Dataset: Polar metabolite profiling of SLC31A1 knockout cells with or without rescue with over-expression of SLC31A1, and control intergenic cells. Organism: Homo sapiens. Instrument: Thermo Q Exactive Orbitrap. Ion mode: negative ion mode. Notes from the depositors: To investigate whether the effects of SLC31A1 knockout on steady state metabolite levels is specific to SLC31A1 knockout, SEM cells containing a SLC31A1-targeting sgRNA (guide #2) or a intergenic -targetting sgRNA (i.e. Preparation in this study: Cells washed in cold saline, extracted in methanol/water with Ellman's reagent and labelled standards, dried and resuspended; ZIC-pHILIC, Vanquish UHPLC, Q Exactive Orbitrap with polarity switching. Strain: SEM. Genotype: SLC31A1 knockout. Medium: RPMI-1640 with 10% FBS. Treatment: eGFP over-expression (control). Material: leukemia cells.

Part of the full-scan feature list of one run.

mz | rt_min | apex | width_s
423.983 | 10.74 | 1.1e6 | 7
100.934 | 10.74 | 1.1e6 | 45
154.981 | 10.74 | 5.6e5 | 11
433.943 | 10.74 | 5.0e5 | 5
426.982 | 10.74 | 3.9e5 | 8
410.988 | 10.74 | 3.7e5 | 6
125.002 | 10.74 | 3.3e5 | 19
492.942 | 10.76 | 5.7e5 | 8
449.939 | 10.76 | 5.2e5 | 8
572.977 | 10.76 | 5.1e5 | 19
115.004 | 10.77 | 3.3e6 | 6
142.944 | 10.77 | 3.0e6 | 30
365.017 | 10.77 | 1.3e6 | 24
259.022 | 10.77 | 1.2e6 | 12
333.027 | 10.77 | 1.1e6 | 18
174.947 | 10.77 | 7.9e5 | 16
480.983 | 10.77 | 4.7e5 | 20
216.928 | 10.77 | 4.4e5 | 10
204.944 | 10.77 | 4.1e5 | 10
345.897 | 10.77 | 4.1e5 | 6
298.927 | 10.77 | 3.3e5 | 11
274.935 | 10.79 | 6.1e5 | 10
277.930 | 10.80 | 1.1e6 | 23
419.928 | 10.80 | 1.0e6 | 18
194.946 | 10.80 | 8.2e5 | 13
176.936 | 10.80 | 8.0e5 | 13
314.906 | 10.80 | 4.9e5 | 8
332.031 | 10.80 | 4.1e5 | 14
143.944 | 10.80 | 3.9e5 | 21
296.963 | 10.80 | 3.8e5 | 13
201.981 | 10.80 | 3.5e5 | 22
198.986 | 10.82 | 8.1e5 | 18
316.937 | 10.82 | 7.3e5 | 14
105.023 | 10.82 | 6.4e5 | 13
221.060 | 10.82 | 4.2e5 | 13
163.113 | 10.82 | 4.0e5 | 49
376.997 | 10.82 | 3.6e5 | 8
169.008 | 10.82 | 3.3e5 | 75
106.023 | 10.85 | 3.2e6 | 21
333.060 | 10.85 | 2.9e6 | 11
363.025 | 10.85 | 2.4e6 | 11
78.959 | 10.85 | 2.3e6 | 22
355.016 | 10.85 | 1.7e6 | 13
363.021 | 10.85 | 1.6e6 | 8
178.884 | 10.85 | 1.2e6 | 18
282.967 | 10.85 | 9.3e5 | 8
107.024 | 10.85 | 8.8e5 | 21
105.023 | 10.85 | 8.4e5 | 5
203.000 | 10.85 | 8.0e5 | 22
362.971 | 10.85 | 6.4e5 | 11
299.015 | 10.85 | 4.5e5 | 10
415.970 | 10.85 | 4.1e5 | 8
363.185 | 10.85 | 3.4e5 | 10
304.036 | 10.85 | 3.2e5 | 11
130.087 | 10.85 | 3.2e5 | 22
370.948 | 10.85 | 3.0e5 | 10
224.978 | 10.87 | 3.5e5 | 7
116.007 | 10.88 | 7.9e5 | 13
88.988 | 10.88 | 7.3e5 | 19
90.752 | 10.88 | 6.0e5 | 11
131.016 | 10.88 | 4.9e5 | 16
150.980 | 10.88 | 4.8e5 | 13
279.981 | 10.88 | 4.7e5 | 16
175.025 | 10.88 | 3.9e5 | 19
322.019 | 10.88 | 3.7e5 | 6
250.057 | 10.88 | 3.3e5 | 4
113.024 | 10.88 | 3.0e5 | 10
396.971 | 10.90 | 2.6e6 | 23
354.989 | 10.90 | 6.9e5 | 8
474.949 | 10.90 | 3.8e5 | 11
362.978 | 10.90 | 2.5e6 | 10
219.031 | 10.90 | 2.3e6 | 14
564.964 | 10.90 | 1.6e6 | 8
71.014 | 10.90 | 1.4e6 | 13
290.020 | 10.90 | 1.3e6 | 13
246.030 | 10.90 | 1.2e6 | 11
352.982 | 10.90 | 1.0e6 | 12
179.047 | 10.90 | 9.3e5 | 6
338.989 | 10.90 | 8.9e5 | 6
201.038 | 10.90 | 8.9e5 | 11
221.012 | 10.90 | 8.5e5 | 11
218.035 | 10.90 | 7.2e5 | 11
159.030 | 10.90 | 6.4e5 | 11
277.033 | 10.90 | 6.2e5 | 5
283.030 | 10.90 | 5.7e5 | 11
221.030 | 10.90 | 5.1e5 | 10
154.996 | 10.90 | 4.6e5 | 11
432.966 | 10.90 | 4.6e5 | 8
495.892 | 10.90 | 4.1e5 | 4
136.040 | 10.90 | 4.0e5 | 73
362.817 | 10.90 | 3.9e5 | 10
435.023 | 10.90 | 3.8e5 | 5
266.921 | 10.90 | 3.0e5 | 7
274.025 | 10.93 | 3.1e6 | 8
205.052 | 10.93 | 1.1e6 | 13
305.032 | 10.93 | 1.1e6 | 12
178.007 | 10.93 | 9.7e5 | 21
304.996 | 10.93 | 7.9e5 | 11
430.959 | 10.93 | 7.9e5 | 5
141.019 | 10.93 | 7.4e5 | 16
197.895 | 10.93 | 6.0e5 | 16
320.067 | 10.93 | 5.7e5 | 8
359.120 | 10.93 | 4.7e5 | 8
193.035 | 10.93 | 4.5e5 | 13
308.992 | 10.93 | 4.5e5 | 11
316.954 | 10.93 | 4.3e5 | 6
397.974 | 10.93 | 4.3e5 | 14
225.062 | 10.93 | 4.0e5 | 10
438.922 | 10.93 | 3.6e5 | 8
246.968 | 10.93 | 3.3e5 | 8
376.033 | 10.93 | 3.0e5 | 6
348.026 | 10.95 | 3.6e6 | 12
278.982 | 10.95 | 5.9e5 | 10
443.031 | 10.95 | 5.1e5 | 8
170.993 | 10.96 | 3.1e6 | 13
395.064 | 10.96 | 2.2e6 | 11
321.064 | 10.96 | 1.9e6 | 8
360.944 | 10.96 | 1.4e6 | 13
422.039 | 10.96 | 1.2e6 | 9
125.024 | 10.96 | 1.2e6 | 13
236.988 | 10.96 | 1.1e6 | 12
232.939 | 10.96 | 9.8e5 | 15
293.069 | 10.96 | 9.7e5 | 6
179.064 | 10.96 | 8.0e5 | 8
192.051 | 10.96 | 7.8e5 | 11
375.938 | 10.96 | 7.6e5 | 14
319.031 | 10.96 | 7.1e5 | 4
394.068 | 10.96 | 6.1e5 | 12
421.043 | 10.96 | 5.1e5 | 6
378.049 | 10.96 | 4.7e5 | 5
359.948 | 10.96 | 3.8e5 | 11
236.041 | 10.96 | 3.3e5 | 8
367.105 | 10.96 | 3.2e5 | 6
272.041 | 10.96 | 3.1e5 | 4
371.538 | 10.96 | 3.1e5 | 5
446.056 | 10.98 | 3.3e5 | 11
215.033 | 10.98 | 9.1e5 | 14
392.028 | 10.98 | 9.0e5 | 8
358.956 | 10.98 | 7.3e5 | 11
353.507 | 10.98 | 5.4e5 | 10
170.939 | 10.98 | 5.4e5 | 13
204.944 | 10.98 | 4.8e5 | 10
428.029 | 10.98 | 4.6e5 | 11
278.934 | 10.98 | 3.9e5 | 5
323.006 | 10.98 | 3.6e5 | 8
367.033 | 10.98 | 3.6e5 | 19
565.932 | 10.98 | 3.3e5 | 11
445.054 | 11.01 | 2.3e6 | 12
708.022 | 11.01 | 1.7e6 | 10
280.978 | 11.01 | 1.5e6 | 20
625.934 | 11.01 | 1.3e6 | 11
517.974 | 11.01 | 7.8e5 | 11
145.014 | 11.01 | 7.8e5 | 13
528.459 | 11.01 | 6.8e5 | 8
105.016 | 11.01 | 6.0e5 | 6
174.041 | 11.01 | 4.3e5 | 10
197.977 | 11.01 | 4.3e5 | 6
351.074 | 11.01 | 4.0e5 | 8
208.993 | 11.01 | 3.6e5 | 13
206.031 | 11.01 | 3.2e5 | 8
153.990 | 11.01 | 3.2e5 | 8
546.971 | 11.03 | 1.3e6 | 12
392.904 | 11.04 | 1.3e6 | 12
547.967 | 11.04 | 7.5e5 | 13
705.969 | 11.04 | 6.0e5 | 14
353.053 | 11.04 | 5.7e5 | 11
74.025 | 11.04 | 4.3e5 | 37
558.911 | 11.04 | 3.3e5 | 10
561.908 | 11.04 | 3.3e5 | 13
563.935 | 11.05 | 5.1e5 | 14
516.974 | 11.06 | 3.6e6 | 8
264.474 | 11.06 | 1.9e6 | 13
289.034 | 11.06 | 1.4e6 | 13
246.919 | 11.06 | 1.1e6 | 10
281.464 | 11.06 | 6.3e5 | 10
149.009 | 11.06 | 6.2e5 | 13
166.054 | 11.06 | 3.9e5 | 19
217.035 | 11.06 | 3.2e5 | 10
134.047 | 11.09 | 2.7e6 | 33
119.035 | 11.09 | 1.9e6 | 11
426.982 | 11.09 | 1.1e6 | 13
549.940 | 11.09 | 9.5e5 | 14
335.043 | 11.09 | 8.3e5 | 11
427.026 | 11.09 | 7.6e5 | 8
449.939 | 11.09 | 7.3e5 | 10
346.010 | 11.09 | 5.8e5 | 8
380.036 | 11.09 | 5.7e5 | 11
311.469 | 11.09 | 4.8e5 | 5
452.036 | 11.09 | 4.0e5 | 8
390.955 | 11.11 | 4.2e5 | 12
237.025 | 11.12 | 3.5e6 | 12
453.033 | 11.12 | 1.1e6 | 12
198.004 | 11.12 | 6.7e5 | 16
173.009 | 11.12 | 4.7e5 | 14
378.021 | 11.13 | 9.9e5 | 8
161.009 | 11.14 | 4.1e6 | 13
191.020 | 11.14 | 4.0e6 | 13
379.033 | 11.14 | 3.8e6 | 18
407.028 | 11.14 | 2.4e6 | 16
376.021 | 11.14 | 2.3e6 | 10
